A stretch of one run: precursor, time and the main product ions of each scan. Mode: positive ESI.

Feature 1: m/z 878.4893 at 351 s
173.127	13
197.120	10
199.104	18
200.136	10
217.131	11
226.116	16
227.098	33
229.121	19
230.114	15
245.111	12
296.185	14
298.180	13
340.154	43
341.163	14
342.180	13
343.181	13
344.181	100
345.186	22
391.229	10
425.249	21
453.243	25
455.261	21
473.270	29
474.277	10
519.296	13
540.273	9
583.325	43
626.359	12
635.356	10
638.342	18
639.329	13
653.353	34
654.361	13
750.417	10
763.916	13
763.952	19

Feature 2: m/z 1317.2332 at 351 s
199.105	12
226.112	17
227.097	24
340.153	31
344.175	76
345.183	25
346.177	17
453.233	31
454.239	16
455.230	12
455.261	14
472.225	16
537.295	9
540.273	15
583.312	30
584.312	21
635.339	17
636.321	14
653.359	74
654.360	24
655.399	9
675.355	24
682.389	9
906.317	9
926.496	100
927.499	50
928.515	17
934.471	10
948.466	12
949.461	10
960.553	9
991.032	10
1025.557	14
1034.620	9
1145.606	9
1217.166	9

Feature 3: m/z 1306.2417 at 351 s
120.081	6
199.107	6
226.113	9
227.098	19
229.114	10
247.126	8
296.183	6
312.158	6
340.165	9
342.158	6
344.182	100
345.180	16
346.186	6
425.231	5
425.275	6
427.252	6
453.256	6
454.229	20
455.267	26
472.241	13
583.324	57
584.331	18
585.321	9
618.320	5
635.347	9
636.354	15
639.372	5
653.368	31
654.367	17
809.437	5
926.498	83
927.500	46
928.502	10
1025.557	10
1032.596	10
1033.608	8

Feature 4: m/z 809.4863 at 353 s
120.077	12
168.126	5
186.067	6
196.106	5
197.128	8
211.148	6
217.133	8
228.136	4
229.151	5
244.129	5
245.125	10
279.173	5
281.124	5
324.167	4
342.185	10
343.177	6
360.182	16
376.215	20
377.226	6
391.223	5
428.218	9
455.256	6
473.273	100
474.278	28
475.251	5
475.282	9
523.821	6
573.313	5
621.304	5
622.374	6
639.335	5
639.422	5
665.296	5
715.401	4
728.102	5
751.443	13

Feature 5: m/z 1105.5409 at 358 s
110.067	5
185.043	5
189.075	5
195.121	6
197.133	5
245.110	5
344.176	8
353.138	6
356.137	7
427.262	5
497.250	6
583.314	5
610.349	4
612.967	5
638.345	5
683.317	7
775.769	4
832.055	5
844.356	5
854.323	5
855.344	6
897.857	5
918.081	4
934.430	5
935.582	5
953.919	5
960.466	5
962.659	4
990.546	5
1018.427	5
1032.632	7
1048.962	6
1077.563	6
1084.539	5
1085.551	9
1105.531	100

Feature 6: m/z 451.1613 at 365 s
91.043	6
118.011	7
123.081	8
123.120	5
133.099	9
138.051	5
147.020	12
162.044	5
165.029	21
169.052	6
175.014	50
176.022	8
191.112	6
205.077	5
216.921	5
228.050	7
231.079	11
232.076	6
275.058	11
277.208	6
308.139	6
313.112	8
321.031	6
331.130	100
332.136	15
339.028	12
340.041	5
347.081	6
370.214	5
377.084	29
378.101	9
387.195	10
395.101	33
401.280	5
433.156	10
451.163	11

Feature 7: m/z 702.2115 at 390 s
149.044	4
167.054	9
207.032	7
223.062	47
224.062	6
225.043	16
226.040	3
266.997	15
268.001	3
281.049	19
282.056	5
283.045	4
285.010	27
286.010	8
287.000	4
297.082	11
299.061	49
300.060	12
301.058	5
341.018	24
342.015	5
343.013	4
355.068	100
356.070	33
357.064	19
358.067	5
359.028	45
360.029	10
361.025	6
371.103	26
372.104	8
373.096	6
429.091	23
430.090	12
431.091	6
445.129	6

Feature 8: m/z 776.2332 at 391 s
149.042	6
167.054	7
207.033	6
223.062	30
224.058	10
225.036	13
226.050	4
266.998	10
267.999	5
281.054	10
282.068	4
285.008	23
286.003	5
297.087	9
299.061	42
300.058	8
301.061	9
341.013	18
342.016	8
355.068	100
356.071	31
357.064	18
358.060	4
359.027	31
360.029	13
361.019	8
371.102	32
372.101	15
373.079	6
373.107	6
415.029	11
429.085	21
430.090	12
431.087	4
445.120	12
446.145	4

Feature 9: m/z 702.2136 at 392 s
147.062	4
149.045	10
167.056	10
207.028	5
223.061	56
224.062	13
225.046	19
266.996	18
268.003	6
268.966	4
281.049	27
282.053	4
283.043	4
285.009	36
286.005	5
287.004	6
297.083	6
298.084	4
299.059	54
300.064	10
301.060	10
341.015	22
342.015	7
343.013	5
355.068	100
356.069	40
357.067	21
359.029	44
360.030	10
361.025	10
371.099	26
372.097	7
373.092	6
429.084	20
430.087	9
445.113	7

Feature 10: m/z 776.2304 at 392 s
149.041	3
167.055	5
223.061	27
224.063	6
225.046	7
266.995	8
281.050	18
282.048	6
283.045	4
285.009	15
286.004	5
295.099	2
297.084	8
299.061	34
300.063	11
301.061	4
341.016	18
342.011	4
343.009	4
355.068	100
356.071	32
357.068	18
358.072	3
359.030	30
360.027	9
361.027	4
371.103	33
372.101	10
373.094	6
415.036	5
429.088	19
430.090	7
445.122	7
446.121	4
503.111	3
505.101	2

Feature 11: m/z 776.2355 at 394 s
149.042	4
167.054	6
207.030	3
223.060	30
224.066	6
225.042	11
266.996	14
268.979	6
281.049	23
282.048	7
285.008	27
286.021	4
297.080	13
298.075	3
299.059	48
300.063	9
301.056	10
341.017	21
342.013	3
355.068	100
356.066	26
357.066	17
358.069	4
359.028	17
360.025	13
361.027	10
371.101	26
372.099	10
373.096	6
415.029	7
429.086	24
430.086	10
431.085	5
445.120	6
446.120	5
503.107	5

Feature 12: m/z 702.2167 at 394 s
149.044	8
167.050	5
223.062	36
224.070	10
225.043	16
227.042	6
239.090	5
267.000	15
267.995	5
281.052	21
282.062	8
283.036	5
285.014	22
286.009	16
287.004	5
297.084	9
299.063	41
300.062	16
301.060	7
341.016	24
342.016	11
343.020	6
355.069	100
356.070	38
357.070	19
359.026	42
360.028	9
361.023	14
371.103	18
372.111	5
373.087	7
419.006	6
429.093	30
430.087	8
445.124	11
446.111	6

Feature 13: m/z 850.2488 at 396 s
97.062	7
104.019	6
149.046	10
200.080	6
223.063	30
224.057	8
225.051	25
239.083	6
266.989	8
281.052	10
284.041	6
285.020	13
285.997	9
287.014	11
297.077	9
299.061	28
300.069	13
301.057	9
340.986	9
343.014	8
355.069	100
356.070	35
357.061	17
359.030	37
360.027	10
369.127	5
371.098	50
372.096	10
415.016	7
429.093	26
430.084	15
431.089	8
445.127	26
499.252	5
503.113	9
693.464	7

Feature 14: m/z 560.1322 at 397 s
207.039	13
209.023	8
223.058	18
224.065	12
225.053	28
226.060	14
227.036	22
228.045	19
267.984	10
268.962	9
269.006	13
269.990	17
281.054	16
282.036	9
283.041	19
284.863	7
285.043	9
286.007	19
287.011	8
287.991	11
288.020	7
289.004	14
299.062	15
300.059	13
301.051	17
302.046	16
302.071	16
304.061	9
356.073	26
357.061	22
358.071	39
359.061	14
361.031	11
374.105	8
411.198	7
560.138	100

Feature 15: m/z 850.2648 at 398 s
137.098	5
147.079	5
167.057	13
207.028	5
223.030	8
223.062	13
225.044	11
239.095	6
266.993	6
281.049	17
283.052	7
285.011	27
286.027	5
297.082	14
299.076	18
301.065	10
311.299	5
342.040	6
344.015	7
355.073	100
356.086	21
357.059	8
359.026	42
360.023	6
371.102	18
372.099	8
373.095	17
415.039	5
429.080	14
430.101	7
432.074	5
445.128	10
446.061	7
504.097	5
551.524	5
601.505	5

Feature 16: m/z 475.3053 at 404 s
179.070	5
189.120	5
251.048	62
252.055	13
263.061	5
282.822	5
307.111	100
308.106	23
308.146	6
325.128	5
363.176	56
364.173	14
369.167	4
419.229	5
473.365	9

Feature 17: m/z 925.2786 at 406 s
147.064	5
167.053	5
221.082	6
223.063	30
225.039	21
226.029	5
281.048	18
282.042	9
285.023	10
286.010	9
297.065	15
299.017	5
299.056	37
300.055	12
301.009	5
301.065	11
341.007	18
342.008	7
343.020	8
355.067	100
356.070	36
356.999	7
357.060	17
358.080	6
359.032	28
360.027	15
361.027	11
371.096	53
372.090	18
373.086	16
375.092	5
429.086	34
430.070	10
431.081	5
445.121	9
504.100	9

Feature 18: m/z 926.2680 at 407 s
149.041	7
150.044	4
207.031	7
223.065	22
225.047	10
226.044	5
266.996	4
268.999	4
281.051	12
285.005	20
297.081	8
299.060	26
300.062	10
301.058	8
341.016	16
342.017	7
343.018	4
355.069	100
356.070	30
357.066	20
359.028	27
360.033	6
361.020	8
371.097	45
372.099	23
373.085	12
374.090	6
429.085	45
430.082	17
431.085	11
433.085	4
445.117	11
446.116	12
447.110	5
503.101	4
505.104	4

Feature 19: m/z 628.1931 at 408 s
147.061	5
149.047	4
167.056	9
207.030	10
223.061	48
224.060	13
225.040	30
226.044	5
266.995	21
267.982	5
268.967	5
268.988	5
281.051	25
282.040	5
285.004	36
286.009	10
287.011	7
297.077	6
299.058	46
300.057	10
301.067	8
303.017	5
341.014	15
355.062	100
356.067	35
357.061	17
358.059	4
359.026	19
360.015	9
361.014	5
371.093	22
372.091	10
373.082	7
429.082	13
430.084	6
431.074	4

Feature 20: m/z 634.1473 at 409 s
155.083	14
207.026	16
208.034	14
209.029	22
223.067	20
224.062	32
225.038	39
225.082	12
226.045	23
227.035	30
266.949	9
267.948	10
268.993	18
269.991	13
281.054	10
283.042	30
284.999	20
286.018	11
287.004	19
299.063	12
300.057	24
301.058	38
303.048	11
304.016	12
323.074	11
325.315	9
343.003	16
344.008	12
355.065	27
356.069	36
357.062	69
358.066	45
359.063	15
361.023	18
362.032	25
634.151	100

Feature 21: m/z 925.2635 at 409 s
167.053	6
207.028	4
221.083	4
223.058	18
225.043	10
239.093	5
267.000	7
267.994	3
281.050	13
282.042	3
285.007	14
286.000	3
297.085	6
299.060	24
300.059	6
301.053	6
341.013	12
342.012	6
343.010	6
355.066	100
356.064	32
357.065	21
358.066	6
359.029	26
360.029	5
371.096	41
372.104	16
373.101	8
415.034	10
429.079	26
430.094	15
431.096	6
432.074	4
445.121	16
446.112	10
505.085	4

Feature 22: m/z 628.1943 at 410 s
149.043	8
207.027	13
223.059	43
224.063	19
225.040	27
226.038	4
227.040	6
266.994	7
281.048	32
282.045	8
282.285	4
283.051	7
285.009	38
286.000	15
297.084	9
299.059	61
300.063	7
301.059	4
303.019	4
341.017	9
341.987	4
342.009	5
343.004	4
355.070	100
356.022	9
356.066	28
357.068	18
359.021	20
360.017	5
361.016	5
371.097	26
372.085	9
373.079	9
373.109	4
374.072	5
429.083	12

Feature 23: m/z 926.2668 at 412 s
167.055	6
223.061	15
225.048	5
227.029	4
239.090	7
266.998	4
281.051	12
282.054	4
285.011	16
286.010	10
297.083	9
299.060	28
300.069	10
341.018	19
342.013	7
343.026	4
355.067	100
356.067	29
357.069	11
358.051	5
359.026	26
360.027	12
371.100	31
372.111	10
373.092	11
416.042	4
429.081	26
430.088	11
431.080	8
432.082	5
445.123	16
447.121	7
449.117	4
503.100	7
504.117	7
519.138	4

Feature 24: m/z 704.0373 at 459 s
86.098	4
250.949	4
458.024	4
555.062	4
602.019	11
602.143	6
644.011	100
644.908	4
645.010	13

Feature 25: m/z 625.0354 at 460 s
393.971	3
413.975	2
415.973	2
455.991	2
475.995	3
477.990	5
540.007	12
541.008	3
558.016	5
622.029	100
623.033	29

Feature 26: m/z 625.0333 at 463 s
393.970	3
413.975	2
415.974	2
455.986	3
475.992	3
477.991	4
540.006	13
541.012	3
558.016	4
622.029	100
623.032	31

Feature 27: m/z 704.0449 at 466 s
336.848	6
382.131	5
430.010	8
466.993	7
602.000	7
602.042	9
644.008	100
645.009	23
659.974	8

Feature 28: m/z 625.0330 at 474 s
393.973	3
455.990	2
475.996	2
477.989	5
540.008	11
541.013	3
558.019	4
622.029	100
623.031	32

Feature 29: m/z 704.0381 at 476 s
143.008	7
214.918	7
361.901	6
392.901	6
418.914	6
419.121	6
431.214	8
463.891	8
472.020	7
554.751	6
602.038	7
622.052	6
644.016	100
645.011	23

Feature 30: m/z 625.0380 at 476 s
393.972	3
413.976	2
475.995	3
477.988	5
540.006	11
541.009	3
558.015	5
622.029	100
623.032	30

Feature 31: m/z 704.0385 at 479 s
83.020	7
267.099	5
375.377	4
375.753	4
422.835	5
432.966	5
600.476	5
602.033	11
644.016	100
644.141	5
645.019	12

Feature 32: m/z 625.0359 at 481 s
331.952	2
393.971	3
455.987	2
475.994	2
477.987	4
540.005	13
541.007	3
558.016	4
622.028	100
623.031	29

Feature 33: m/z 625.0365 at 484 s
393.969	3
413.975	2
415.970	2
455.988	3
475.994	3
477.988	5
540.007	13
541.010	3
558.017	4
622.028	100
623.032	33

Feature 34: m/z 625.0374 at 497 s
393.969	3
455.985	3
475.993	3
477.988	4
540.008	13
541.008	3
558.016	4
622.030	100
623.033	30

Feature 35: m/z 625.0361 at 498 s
393.966	3
455.984	3
475.991	3
477.986	4
540.005	11
541.005	3
558.016	3
622.028	100
623.030	29

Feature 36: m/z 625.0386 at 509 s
393.973	3
413.980	2
455.991	2
475.996	3
477.994	5
540.010	11
541.017	3
558.020	4
622.031	100
623.034	29

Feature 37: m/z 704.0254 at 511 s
217.106	6
237.045	5
329.087	5
346.880	6
346.910	4
388.940	4
411.766	4
412.983	4
416.916	5
432.918	4
445.987	6
602.028	4
644.022	100
645.007	14

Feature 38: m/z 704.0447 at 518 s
85.084	10
177.038	5
199.899	7
240.087	7
296.869	6
325.099	7
413.840	7
473.009	5
524.915	5
581.995	6
602.039	13
622.017	6
644.009	100
645.012	19

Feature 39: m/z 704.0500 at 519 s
283.048	6
291.983	5
415.942	5
486.861	7
498.882	5
602.016	9
644.010	100
644.969	11
645.008	17
646.015	5

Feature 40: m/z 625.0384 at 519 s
331.952	3
393.971	3
413.974	2
415.970	2
455.989	3
475.995	3
477.992	5
540.009	13
541.010	3
558.018	4
622.031	100
623.033	30

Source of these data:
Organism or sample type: Staphylococcus aureus
MS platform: impact
Study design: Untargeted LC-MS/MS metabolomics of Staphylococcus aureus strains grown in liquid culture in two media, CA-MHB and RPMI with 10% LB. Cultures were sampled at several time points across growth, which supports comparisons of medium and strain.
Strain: D592
Time: 4.00 h
Method: positive polarity, MS2
Medium: RPMI + 10% LB
Dataset: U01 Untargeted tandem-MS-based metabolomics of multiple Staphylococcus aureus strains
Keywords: staphylococcus aureus, Tandem-MS, MS/MS, Untargeted
Accession: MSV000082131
